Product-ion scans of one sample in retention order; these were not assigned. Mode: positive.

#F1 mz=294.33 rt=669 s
|mz|Relative|
|-----|-----|
|73.58|289|
|73.58|1412|
|76.13|290|
|83.01|588|
|87.45|331|
|87.48|705|
|87.49|321|
|196.69|407|
|196.74|1066|
|196.77|848|
|196.82|3252|
|196.87|765|
|196.90|985|
|202.15|1523|
|202.23|5767|
|202.31|1395|
|221.64|308|
|221.67|10000|
|242.47|277|
|294.28|698|
|294.33|4612|
|294.38|489|

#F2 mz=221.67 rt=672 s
|mz|Relative|
|-----|-----|
|73.57|285|
|73.58|1353|
|83.02|506|
|87.45|403|
|87.47|799|
|87.50|355|
|90.31|270|
|97.54|278|
|184.29|320|
|196.73|906|
|196.77|894|
|196.78|307|
|196.81|3501|
|196.87|455|
|196.89|1046|
|201.87|279|
|202.14|1597|
|202.21|688|
|202.23|5615|
|202.25|538|
|202.31|1583|
|221.68|10000|

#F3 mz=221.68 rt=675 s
|mz|Relative|
|-----|-----|
|51.10|266|
|62.58|265|
|69.90|237|
|73.58|1812|
|83.02|648|
|83.92|223|
|87.47|656|
|92.92|203|
|109.14|210|
|140.73|313|
|183.57|296|
|196.74|1198|
|196.82|3232|
|196.90|999|
|202.14|1439|
|202.23|5747|
|219.49|247|
|221.68|10000|

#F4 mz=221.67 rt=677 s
|mz|Relative|
|-----|-----|
|63.99|316|
|73.58|958|
|73.58|1041|
|76.60|306|
|83.01|475|
|87.45|403|
|87.47|674|
|183.86|280|
|184.22|326|
|184.30|283|
|187.33|261|
|196.73|1044|
|196.76|822|
|196.81|3357|
|196.84|327|
|196.86|646|
|196.89|838|
|202.15|1451|
|202.23|5693|
|202.31|1477|
|221.65|773|
|221.67|10000|

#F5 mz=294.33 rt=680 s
|mz|Relative|
|-----|-----|
|73.58|1725|
|83.02|457|
|87.45|437|
|87.46|264|
|87.47|702|
|87.50|363|
|90.23|266|
|90.29|298|
|111.62|298|
|196.72|378|
|196.74|1017|
|196.77|768|
|196.82|3213|
|196.86|665|
|196.90|1008|
|197.51|293|
|202.14|1406|
|202.23|5586|
|202.31|1504|
|221.62|388|
|221.67|10000|
|294.32|4744|

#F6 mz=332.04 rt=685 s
|mz|Relative|
|-----|-----|
|83.02|674|
|87.45|354|
|87.47|691|
|87.50|410|
|129.28|277|
|184.07|302|
|184.29|278|
|186.87|269|
|196.72|370|
|196.73|1120|
|196.77|685|
|196.81|3357|
|196.86|628|
|196.89|981|
|202.14|1479|
|202.23|5791|
|202.31|1544|
|221.67|10000|
|294.28|869|
|294.31|4727|
|312.11|426|
|332.07|1927|

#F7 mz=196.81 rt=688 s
|mz|Relative|
|-----|-----|
|55.42|5288|
|72.32|759|
|73.57|3149|
|73.58|1812|
|73.58|2482|
|83.01|1753|
|87.45|996|
|87.47|2224|
|90.31|855|
|92.96|917|
|117.12|839|
|122.45|781|
|141.07|880|
|147.69|801|
|196.68|1171|
|196.73|3115|
|196.76|2612|
|196.81|10000|
|196.84|945|
|196.86|1783|
|196.89|4001|
|196.91|1053|

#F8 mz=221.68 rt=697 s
|mz|Relative|
|-----|-----|
|65.73|246|
|73.58|1553|
|83.01|542|
|87.47|682|
|115.21|257|
|137.05|292|
|147.70|285|
|172.21|256|
|184.22|417|
|196.73|1021|
|196.81|3403|
|196.89|1163|
|202.14|1741|
|202.22|5776|
|202.31|1597|
|221.61|341|
|221.68|10000|

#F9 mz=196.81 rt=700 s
|mz|Relative|
|-----|-----|
|50.07|660|
|55.42|5132|
|55.91|675|
|73.58|4766|
|83.02|1866|
|83.44|739|
|87.47|1770|
|90.29|820|
|121.00|670|
|127.62|741|
|128.93|608|
|184.29|942|
|190.60|733|
|196.73|2896|
|196.81|10000|
|196.89|3372|

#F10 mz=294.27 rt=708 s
|mz|Relative|
|-----|-----|
|73.57|344|
|73.57|414|
|73.58|1203|
|83.01|526|
|87.45|288|
|87.47|736|
|87.50|322|
|184.28|397|
|196.73|948|
|196.76|776|
|196.81|3235|
|196.86|482|
|196.89|1095|
|202.14|1720|
|202.22|5747|
|202.30|1504|
|202.39|311|
|221.67|10000|
|294.23|285|
|294.26|492|
|294.31|4402|
|294.37|373|

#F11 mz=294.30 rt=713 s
|mz|Relative|
|-----|-----|
|70.38|249|
|73.57|1329|
|81.12|204|
|83.01|725|
|87.47|703|
|95.88|224|
|183.63|278|
|184.28|327|
|196.73|997|
|196.81|3264|
|196.89|1014|
|202.22|5820|
|221.68|10000|
|279.48|234|
|294.29|4343|

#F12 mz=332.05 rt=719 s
|mz|Relative|
|-----|-----|
|81.49|266|
|83.01|645|
|87.20|245|
|87.47|562|
|87.50|311|
|143.15|268|
|155.99|235|
|161.90|273|
|196.73|906|
|196.76|784|
|196.81|3066|
|196.83|470|
|196.86|549|
|196.89|1053|
|202.14|1367|
|202.22|5410|
|202.31|1404|
|221.67|10000|
|281.61|237|
|294.30|4775|
|312.10|368|
|332.05|1753|

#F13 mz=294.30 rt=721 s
|mz|Relative|
|-----|-----|
|73.57|331|
|73.58|1445|
|83.01|482|
|87.45|320|
|87.47|638|
|132.93|283|
|146.97|270|
|184.35|284|
|196.65|307|
|196.71|289|
|196.73|1107|
|196.76|821|
|196.81|3384|
|196.86|526|
|196.89|1117|
|202.14|1661|
|202.22|5854|
|202.31|1572|
|221.67|10000|
|294.23|468|
|294.30|4570|
|294.38|504|

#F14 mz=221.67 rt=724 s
|mz|Relative|
|-----|-----|
|73.58|1569|
|73.59|277|
|73.59|298|
|74.92|258|
|83.01|590|
|87.44|310|
|87.45|417|
|87.47|712|
|135.58|258|
|184.27|289|
|196.69|313|
|196.74|996|
|196.77|617|
|196.82|3188|
|196.86|647|
|196.90|912|
|196.92|262|
|202.14|1487|
|202.22|5742|
|202.31|1550|
|221.67|10000|
|221.70|269|

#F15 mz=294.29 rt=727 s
|mz|Relative|
|-----|-----|
|73.58|1780|
|83.01|666|
|87.45|382|
|87.47|875|
|87.50|409|
|184.27|321|
|196.71|454|
|196.73|988|
|196.76|865|
|196.81|3469|
|196.84|421|
|196.86|603|
|196.89|984|
|196.91|385|
|202.14|1730|
|202.21|402|
|202.23|5830|
|202.31|1770|
|221.67|10000|
|241.83|296|
|294.24|445|
|294.31|4929|

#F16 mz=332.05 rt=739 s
|mz|Relative|
|-----|-----|
|83.01|632|
|87.46|317|
|87.47|869|
|87.50|327|
|104.86|277|
|168.94|309|
|184.28|289|
|196.69|282|
|196.73|1013|
|196.77|878|
|196.81|3179|
|196.86|484|
|196.89|1069|
|197.16|280|
|202.14|1554|
|202.22|5762|
|202.31|1599|
|221.68|10000|
|225.34|305|
|294.28|4514|
|294.33|334|
|332.05|1832|

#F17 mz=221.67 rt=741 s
|mz|Relative|
|-----|-----|
|73.57|1694|
|83.01|563|
|87.45|268|
|87.47|560|
|90.23|298|
|132.39|276|
|184.28|337|
|185.34|286|
|196.69|321|
|196.72|302|
|196.74|1001|
|196.77|946|
|196.82|3174|
|196.86|723|
|196.90|1055|
|202.14|1487|
|202.20|387|
|202.23|5845|
|202.25|376|
|202.31|1514|
|212.43|278|
|221.67|10000|

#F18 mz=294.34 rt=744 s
|mz|Relative|
|-----|-----|
|73.58|329|
|73.59|1754|
|83.01|435|
|87.45|307|
|87.47|683|
|87.50|354|
|90.18|273|
|121.33|348|
|135.24|261|
|196.73|1002|
|196.76|754|
|196.81|3179|
|196.86|528|
|196.89|1045|
|202.14|1680|
|202.22|5659|
|202.31|1473|
|215.43|268|
|221.67|10000|
|294.30|339|
|294.35|4875|
|294.39|287|

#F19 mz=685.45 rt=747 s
|mz|Relative|
|-----|-----|
|184.21|320|
|196.73|1028|
|196.76|731|
|196.81|3262|
|196.86|656|
|196.89|805|
|202.14|1543|
|202.22|5562|
|202.31|1580|
|221.68|10000|
|294.21|406|
|294.29|4033|
|294.36|394|
|312.10|424|
|332.07|1738|
|342.20|318|
|361.21|383|
|395.27|508|
|441.27|2245|
|554.36|726|
|563.46|382|
|564.23|630|

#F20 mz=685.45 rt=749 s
|mz|Relative|
|-----|-----|
|196.73|938|
|196.76|770|
|196.81|3359|
|196.86|416|
|196.89|877|
|202.14|1466|
|202.22|5815|
|202.31|1292|
|221.68|10000|
|294.34|4731|
|294.40|370|
|312.10|496|
|332.07|1741|
|358.18|339|
|360.60|292|
|395.27|635|
|441.27|1501|
|508.35|281|
|554.36|559|
|562.30|418|
|563.45|324|
|564.22|614|

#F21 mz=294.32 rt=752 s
|mz|Relative|
|-----|-----|
|73.57|1431|
|83.01|696|
|87.45|335|
|87.47|609|
|93.21|328|
|94.27|294|
|99.87|247|
|138.04|274|
|146.95|247|
|196.73|1089|
|196.81|3267|
|196.89|1006|
|202.22|5635|
|213.81|232|
|221.68|10000|
|260.12|294|
|269.70|248|
|294.30|4700|

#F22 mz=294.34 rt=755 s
|mz|Relative|
|-----|-----|
|73.58|1501|
|83.02|600|
|87.47|710|
|87.50|400|
|115.95|227|
|131.58|265|
|137.90|210|
|184.05|342|
|196.73|988|
|196.81|3301|
|196.89|1128|
|201.87|281|
|202.22|5840|
|221.68|10000|
|238.78|238|
|278.50|250|
|294.31|4673|

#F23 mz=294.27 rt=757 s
|mz|Relative|
|-----|-----|
|73.56|305|
|73.57|1257|
|78.83|293|
|83.01|533|
|87.47|704|
|87.50|402|
|134.37|312|
|183.84|286|
|184.20|320|
|184.27|336|
|196.71|365|
|196.73|925|
|196.76|823|
|196.81|3574|
|196.86|453|
|196.89|1016|
|202.14|1552|
|202.22|5894|
|202.31|1661|
|221.67|10000|
|294.20|401|
|294.26|4375|

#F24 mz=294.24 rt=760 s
|mz|Relative|
|-----|-----|
|73.57|1610|
|83.02|518|
|87.45|340|
|87.47|660|
|114.21|230|
|123.43|244|
|129.41|255|
|140.10|250|
|142.74|247|
|184.27|376|
|189.96|233|
|196.73|1050|
|196.81|3406|
|196.89|1041|
|202.14|1613|
|202.23|5991|
|202.31|1498|
|221.68|10000|
|231.03|293|
|265.07|232|
|266.76|275|
|294.29|5010|

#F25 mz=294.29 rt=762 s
|mz|Relative|
|-----|-----|
|70.49|243|
|83.02|490|
|87.45|350|
|87.47|720|
|92.87|244|
|129.44|333|
|129.72|243|
|132.38|261|
|178.48|310|
|196.71|284|
|196.73|1035|
|196.76|696|
|196.81|3296|
|196.86|616|
|196.89|1139|
|202.06|285|
|202.14|1683|
|202.23|5767|
|202.31|1564|
|221.68|10000|
|245.87|268|
|294.31|3906|

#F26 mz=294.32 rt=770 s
|mz|Relative|
|-----|-----|
|73.57|1592|
|76.31|266|
|83.02|622|
|84.68|224|
|87.47|773|
|87.50|310|
|88.95|237|
|107.95|219|
|141.02|267|
|182.60|235|
|184.27|281|
|196.68|295|
|196.73|939|
|196.81|3191|
|196.89|830|
|202.23|5645|
|221.64|475|
|221.68|10000|
|294.30|4609|

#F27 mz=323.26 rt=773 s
|mz|Relative|
|-----|-----|
|83.02|533|
|87.45|318|
|87.47|687|
|87.49|253|
|112.36|266|
|175.57|320|
|182.66|295|
|196.71|375|
|196.73|962|
|196.76|809|
|196.81|3276|
|196.86|770|
|196.89|896|
|196.91|321|
|202.15|1503|
|202.23|5732|
|202.31|1619|
|216.93|300|
|221.67|10000|
|294.26|326|
|294.32|5020|
|312.10|424|

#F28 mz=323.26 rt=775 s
|mz|Relative|
|-----|-----|
|77.22|258|
|87.43|266|
|87.47|673|
|102.20|238|
|107.01|257|
|137.42|256|
|147.11|230|
|165.02|255|
|178.64|205|
|196.08|251|
|196.73|1070|
|196.81|3333|
|196.89|925|
|202.15|1484|
|202.23|5693|
|221.67|10000|
|227.86|230|
|253.49|260|
|261.22|331|
|272.49|249|
|294.29|4617|

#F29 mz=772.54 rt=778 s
|mz|Relative|
|-----|-----|
|202.14|1555|
|202.21|375|
|202.23|5742|
|202.25|434|
|202.31|1682|
|221.68|10000|
|221.71|377|
|294.28|737|
|294.32|4814|
|294.35|692|
|312.10|338|
|323.26|2637|
|332.06|1924|
|361.01|358|
|361.20|324|
|363.93|558|
|455.33|340|
|562.68|411|
|563.45|371|
|563.84|385|
|564.23|583|
|737.50|483|

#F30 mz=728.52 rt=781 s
|mz|Relative|
|-----|-----|
|196.73|974|
|196.77|815|
|196.81|3225|
|196.86|574|
|196.89|1102|
|202.14|1444|
|202.23|5752|
|202.31|1532|
|221.67|10000|
|280.70|286|
|294.29|714|
|294.33|4290|
|312.10|361|
|323.26|3044|
|332.07|1875|
|336.96|273|
|361.01|334|
|361.41|290|
|562.66|337|
|564.22|465|
|675.47|1410|
|693.48|1101|

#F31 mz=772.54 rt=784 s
|mz|Relative|
|-----|-----|
|202.14|1545|
|202.23|5659|
|202.31|1565|
|202.58|305|
|221.66|10000|
|221.69|428|
|221.73|277|
|294.19|277|
|294.24|517|
|294.30|4673|
|312.10|333|
|323.26|2871|
|332.06|1799|
|361.20|298|
|363.93|344|
|456.33|317|
|562.68|297|
|563.44|315|
|563.83|343|
|564.21|520|
|719.48|399|
|737.48|312|

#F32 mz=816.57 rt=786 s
|mz|Relative|
|-----|-----|
|221.67|10000|
|294.30|4919|
|294.36|329|
|294.41|312|
|294.70|294|
|312.10|449|
|323.26|2280|
|332.06|1713|
|363.93|459|
|399.53|290|
|454.01|282|
|561.91|469|
|562.68|313|
|563.85|340|
|564.23|618|
|593.48|295|
|621.28|275|
|763.52|1234|
|781.53|1064|
|787.25|822|
|787.61|297|
|801.59|288|

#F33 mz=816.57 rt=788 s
|mz|Relative|
|-----|-----|
|221.67|10000|
|252.45|368|
|265.75|295|
|294.26|376|
|294.31|4771|
|323.26|1694|
|332.06|1713|
|361.01|349|
|361.21|314|
|380.40|239|
|548.26|247|
|562.30|305|
|564.23|561|
|564.62|312|
|714.28|276|
|763.52|788|
|781.53|665|
|787.25|839|
|809.17|396|

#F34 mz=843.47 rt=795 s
|mz|Relative|
|-----|-----|
|221.63|399|
|221.65|396|
|221.67|10000|
|221.71|326|
|294.31|4177|
|332.05|1821|
|361.00|360|
|363.92|461|
|399.51|251|
|408.78|374|
|520.28|1046|
|533.77|279|
|561.51|334|
|562.29|340|
|562.67|316|
|563.45|400|
|564.22|633|
|601.35|286|
|765.07|260|
|777.40|294|
|787.25|627|
|809.03|383|

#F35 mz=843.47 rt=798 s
|mz|Relative|
|-----|-----|
|221.63|332|
|221.68|10000|
|294.26|1187|
|294.30|4414|
|294.34|1110|
|312.09|491|
|332.05|1978|
|361.20|328|
|445.01|260|
|520.28|829|
|562.28|343|
|563.44|378|
|564.21|589|
|564.62|274|
|631.92|263|
|655.42|317|
|732.81|269|
|757.83|266|
|768.92|373|
|777.42|350|
|787.23|635|
|809.04|446|

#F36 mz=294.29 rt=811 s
|mz|Relative|
|-----|-----|
|73.58|1597|
|83.02|643|
|87.46|295|
|87.47|689|
|87.50|346|
|121.00|287|
|126.73|284|
|127.88|270|
|169.84|274|
|196.73|1058|
|196.77|908|
|196.82|3247|
|196.86|561|
|196.90|1169|
|196.97|305|
|202.14|1505|
|202.20|508|
|202.23|5732|
|202.25|303|
|202.31|1418|
|221.67|10000|
|294.30|4946|

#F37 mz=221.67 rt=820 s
|mz|Relative|
|-----|-----|
|51.77|325|
|62.08|277|
|73.58|1198|
|83.01|704|
|85.88|209|
|87.47|715|
|89.95|241|
|103.42|289|
|112.96|227|
|114.06|249|
|151.84|249|
|170.42|311|
|184.27|445|
|196.73|1053|
|196.81|3328|
|196.89|1024|
|202.22|5674|
|221.67|10000|

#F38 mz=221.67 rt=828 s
|mz|Relative|
|-----|-----|
|57.09|205|
|66.58|257|
|68.98|230|
|73.58|1019|
|83.02|645|
|87.47|583|
|89.93|267|
|99.79|261|
|181.51|258|
|183.40|256|
|195.62|267|
|196.73|961|
|196.81|3247|
|196.89|969|
|202.14|1442|
|202.22|5654|
|219.15|234|
|221.67|10000|

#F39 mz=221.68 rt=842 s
|mz|Relative|
|-----|-----|
|55.81|261|
|73.57|428|
|73.58|1281|
|76.68|259|
|83.02|425|
|87.45|271|
|87.47|640|
|87.50|329|
|89.95|298|
|91.07|254|
|142.17|274|
|196.74|983|
|196.77|917|
|196.82|3455|
|196.87|760|
|196.90|934|
|202.14|1436|
|202.20|290|
|202.23|5713|
|202.25|341|
|202.31|1388|
|221.68|10000|

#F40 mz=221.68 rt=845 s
|mz|Relative|
|-----|-----|
|69.81|278|
|73.57|356|
|73.57|1534|
|73.58|605|
|83.01|546|
|87.46|291|
|87.47|539|
|87.50|309|
|111.86|269|
|184.28|292|
|196.73|1147|
|196.76|1021|
|196.78|257|
|196.81|3284|
|196.86|577|
|196.89|1091|
|197.66|236|
|202.14|1392|
|202.20|278|
|202.22|5737|
|202.31|1528|
|221.68|10000|

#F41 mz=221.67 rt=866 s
|mz|Relative|
|-----|-----|
|52.07|213|
|66.99|219|
|73.58|1478|
|78.28|279|
|83.01|639|
|87.47|551|
|94.17|264|
|104.07|277|
|136.53|260|
|184.21|426|
|191.91|228|
|196.73|1033|
|196.81|3333|
|196.89|1130|
|201.87|360|
|202.22|5654|
|221.67|10000|

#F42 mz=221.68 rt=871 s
|mz|Relative|
|-----|-----|
|53.37|377|
|73.57|1602|
|79.53|269|
|83.01|613|
|87.45|349|
|87.47|654|
|87.49|362|
|147.21|253|
|152.47|253|
|184.21|335|
|186.34|268|
|196.73|1035|
|196.76|833|
|196.81|3455|
|196.84|546|
|196.86|747|
|196.89|942|
|201.87|253|
|202.14|1315|
|202.22|5776|
|202.31|1519|
|221.66|10000|

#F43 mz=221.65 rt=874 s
|mz|Relative|
|-----|-----|
|51.91|259|
|73.59|1481|
|74.41|250|
|83.01|643|
|87.47|717|
|89.88|259|
|115.66|288|
|125.85|255|
|141.10|309|
|165.93|241|
|184.20|310|
|184.90|268|
|196.73|1074|
|196.81|3286|
|196.89|1079|
|199.35|290|
|202.22|5884|
|207.77|219|
|221.66|10000|

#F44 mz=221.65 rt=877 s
|mz|Relative|
|-----|-----|
|73.58|1418|
|83.01|582|
|84.43|249|
|87.45|358|
|87.47|727|
|87.50|426|
|91.31|262|
|94.22|278|
|101.27|256|
|141.05|342|
|184.26|397|
|196.48|246|
|196.74|877|
|196.77|892|
|196.79|265|
|196.82|3352|
|196.87|563|
|196.90|1017|
|202.14|1573|
|202.22|5791|
|202.31|1486|
|221.64|10000|

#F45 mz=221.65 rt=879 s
|mz|Relative|
|-----|-----|
|73.57|490|
|73.57|1606|
|73.58|492|
|83.01|563|
|87.47|799|
|119.23|251|
|140.74|296|
|183.45|276|
|184.25|255|
|196.73|999|
|196.76|937|
|196.81|3303|
|196.86|601|
|196.89|1077|
|197.15|266|
|201.74|286|
|202.14|1624|
|202.22|5635|
|202.31|1694|
|202.39|302|
|221.61|267|
|221.66|10000|

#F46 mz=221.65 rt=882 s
|mz|Relative|
|-----|-----|
|53.47|242|
|73.58|1569|
|73.58|296|
|83.01|578|
|87.47|770|
|87.49|399|
|89.84|235|
|138.14|325|
|156.74|299|
|161.99|234|
|184.23|430|
|196.71|275|
|196.73|1236|
|196.76|782|
|196.81|3357|
|196.86|499|
|196.89|940|
|196.91|279|
|202.14|1512|
|202.22|5791|
|202.31|1421|
|221.64|10000|

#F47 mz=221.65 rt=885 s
|mz|Relative|
|-----|-----|
|73.57|496|
|73.57|1552|
|83.01|665|
|87.45|392|
|87.47|678|
|123.94|283|
|147.72|304|
|196.71|337|
|196.73|1110|
|196.76|811|
|196.81|3315|
|196.84|375|
|196.86|672|
|196.89|914|
|196.91|397|
|202.14|1558|
|202.19|285|
|202.23|5669|
|202.31|1425|
|221.60|444|
|221.64|10000|
|221.68|533|

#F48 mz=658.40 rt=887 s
|mz|Relative|
|-----|-----|
|184.22|415|
|196.73|1047|
|196.76|788|
|196.81|3381|
|196.86|776|
|196.89|1022|
|202.14|1630|
|202.18|447|
|202.23|5835|
|202.31|1543|
|221.65|10000|
|294.20|414|
|294.28|3752|
|294.31|2217|
|294.34|540|
|299.26|759|
|312.10|357|
|317.27|987|
|332.04|1908|
|562.11|382|
|563.27|458|
|564.06|401|

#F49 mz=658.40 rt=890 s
|mz|Relative|
|-----|-----|
|184.21|338|
|196.73|1066|
|196.76|847|
|196.81|3188|
|196.86|690|
|196.89|1206|
|202.14|1501|
|202.23|5703|
|202.31|1538|
|221.65|10000|
|221.68|506|
|294.27|4531|
|299.26|739|
|312.10|400|
|317.27|1116|
|332.03|1786|
|360.48|353|
|360.87|358|
|563.25|364|
|563.63|388|
|564.02|558|
|564.41|402|

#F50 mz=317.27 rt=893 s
|mz|Relative|
|-----|-----|
|83.01|501|
|87.45|286|
|87.47|679|
|87.49|296|
|196.71|443|
|196.73|1037|
|196.76|692|
|196.81|3193|
|196.86|542|
|196.89|1025|
|196.94|284|
|202.15|1431|
|202.23|5835|
|202.31|1460|
|221.65|10000|
|221.71|345|
|243.23|531|
|294.21|281|
|294.27|591|
|294.30|4761|
|294.34|856|
|312.10|558|

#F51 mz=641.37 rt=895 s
|mz|Relative|
|-----|-----|
|184.12|403|
|188.03|308|
|196.72|368|
|196.74|1015|
|196.77|958|
|196.79|331|
|196.82|3457|
|196.87|558|
|196.90|1190|
|202.14|1465|
|202.23|5762|
|202.31|1412|
|221.62|10000|
|294.31|4456|
|332.03|1907|
|360.84|343|
|361.04|313|
|363.93|370|
|563.20|335|
|563.58|390|
|563.96|575|
|564.36|336|

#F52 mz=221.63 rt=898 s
|mz|Relative|
|-----|-----|
|54.05|269|
|59.80|258|
|73.58|955|
|83.01|592|
|86.79|264|
|87.45|271|
|87.48|629|
|89.33|263|
|93.05|211|
|159.07|269|
|171.73|255|
|184.11|315|
|196.74|1025|
|196.82|3406|
|196.90|1162|
|202.23|5869|
|206.13|226|
|221.63|10000|

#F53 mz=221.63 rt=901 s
|mz|Relative|
|-----|-----|
|59.99|237|
|73.57|381|
|73.58|1569|
|73.59|410|
|83.01|705|
|87.47|665|
|110.66|243|
|121.28|240|
|141.10|289|
|172.82|256|
|184.17|269|
|196.74|890|
|196.77|881|
|196.82|3284|
|196.87|518|
|196.90|1068|
|196.92|366|
|202.14|1591|
|202.23|5708|
|202.31|1630|
|212.20|240|
|221.63|10000|

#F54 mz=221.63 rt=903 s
|mz|Relative|
|-----|-----|
|68.40|279|
|73.58|1667|
|73.58|350|
|83.00|586|
|87.47|637|
|90.22|295|
|90.25|339|
|145.85|263|
|183.94|342|
|184.16|303|
|193.30|276|
|196.74|1086|
|196.77|844|
|196.82|3396|
|196.86|489|
|196.90|983|
|202.15|1516|
|202.23|5840|
|202.31|1533|
|221.58|423|
|221.61|475|
|221.63|10000|

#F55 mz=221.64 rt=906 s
|mz|Relative|
|-----|-----|
|53.02|266|
|73.58|1506|
|80.58|291|
|83.00|648|
|87.17|263|
|87.48|685|
|90.22|267|
|111.35|244|
|126.51|243|
|151.57|244|
|183.80|241|
|184.16|282|
|196.74|929|
|196.82|3162|
|196.90|996|
|202.15|1522|
|202.23|5757|
|221.64|10000|

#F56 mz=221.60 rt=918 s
|mz|Relative|
|-----|-----|
|52.57|272|
|67.49|282|
|73.58|829|
|73.58|1029|
|83.00|707|
|84.62|284|
|87.45|402|
|87.48|638|
|108.46|240|
|184.06|380|
|184.14|394|
|196.74|1263|
|196.77|687|
|196.82|3303|
|196.85|329|
|196.87|688|
|196.90|1045|
|202.14|1377|
|202.23|5693|
|202.25|281|
|202.31|1439|
|221.59|10000|

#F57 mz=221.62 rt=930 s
|mz|Relative|
|-----|-----|
|73.56|1317|
|73.57|577|
|83.00|533|
|87.45|279|
|87.48|539|
|184.12|259|
|196.69|395|
|196.74|1019|
|196.77|778|
|196.80|295|
|196.82|3093|
|196.85|310|
|196.87|599|
|196.90|1008|
|197.16|299|
|202.15|1519|
|202.21|347|
|202.23|5645|
|202.25|366|
|202.31|1489|
|221.62|10000|
|221.65|306|

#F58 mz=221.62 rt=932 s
|mz|Relative|
|-----|-----|
|59.18|260|
|63.53|250|
|73.57|1586|
|83.00|722|
|87.45|409|
|87.48|721|
|135.90|255|
|140.99|320|
|184.05|266|
|196.68|262|
|196.74|972|
|196.77|763|
|196.82|3274|
|196.87|680|
|196.90|1130|
|196.99|252|
|202.15|1451|
|202.23|5728|
|202.31|1494|
|208.97|255|
|210.46|260|
|221.62|10000|

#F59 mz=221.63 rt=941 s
|mz|Relative|
|-----|-----|
|67.51|282|
|73.58|1698|
|77.82|287|
|83.01|602|
|87.45|349|
|87.46|296|
|87.48|717|
|92.64|297|
|130.02|289|
|140.93|335|
|184.04|436|
|196.70|323|
|196.74|1041|
|196.78|912|
|196.82|3386|
|196.87|695|
|196.90|1069|
|202.15|1460|
|202.23|5918|
|202.31|1520|
|221.57|305|
|221.63|10000|

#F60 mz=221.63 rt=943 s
|mz|Relative|
|-----|-----|
|73.57|1304|
|73.58|481|
|73.96|203|
|83.01|606|
|87.48|637|
|89.49|306|
|90.22|287|
|95.02|196|
|115.76|249|
|176.19|235|
|184.11|356|
|196.74|1053|
|196.82|3242|
|196.90|895|
|202.15|1445|
|202.23|5825|
|208.38|251|
|215.09|236|
|221.63|10000|

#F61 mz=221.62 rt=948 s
|mz|Relative|
|-----|-----|
|51.09|253|
|73.56|357|
|73.57|468|
|73.57|936|
|73.58|917|
|83.00|626|
|87.48|646|
|115.11|263|
|122.38|255|
|184.03|332|
|196.73|304|
|196.74|998|
|196.77|850|
|196.82|3340|
|196.84|422|
|196.87|646|
|196.90|970|
|196.98|293|
|202.15|1414|
|202.23|5581|
|202.31|1382|
|221.62|10000|

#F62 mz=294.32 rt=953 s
|mz|Relative|
|-----|-----|
|72.82|214|
|73.58|1454|
|75.32|206|
|81.63|246|
|83.01|552|
|87.48|700|
|102.84|227|
|195.26|213|
|196.74|1129|
|196.82|3203|
|196.90|1182|
|202.14|1539|
|202.23|5649|
|202.31|1466|
|221.63|10000|
|249.75|243|
|294.32|4712|

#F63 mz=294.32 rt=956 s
|mz|Relative|
|-----|-----|
|83.01|562|
|87.45|326|
|87.48|744|
|87.50|395|
|126.71|274|
|196.72|460|
|196.74|1007|
|196.77|849|
|196.80|291|
|196.82|3435|
|196.87|523|
|196.90|1005|
|196.92|278|
|202.15|1492|
|202.23|5781|
|202.31|1547|
|221.64|10000|
|239.90|263|
|294.28|1600|
|294.31|4456|
|294.34|1401|
|294.36|523|

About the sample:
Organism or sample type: Actinomycetes
Preparation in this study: Actinomycete culture extracts (ethyl acetate, DCM/MeOH and other fractions); UltiMate 3000 UPLC with Bruker Maxis Q-TOF, ESI.
Title: T ISH SEVEN STRAIN MODELLING
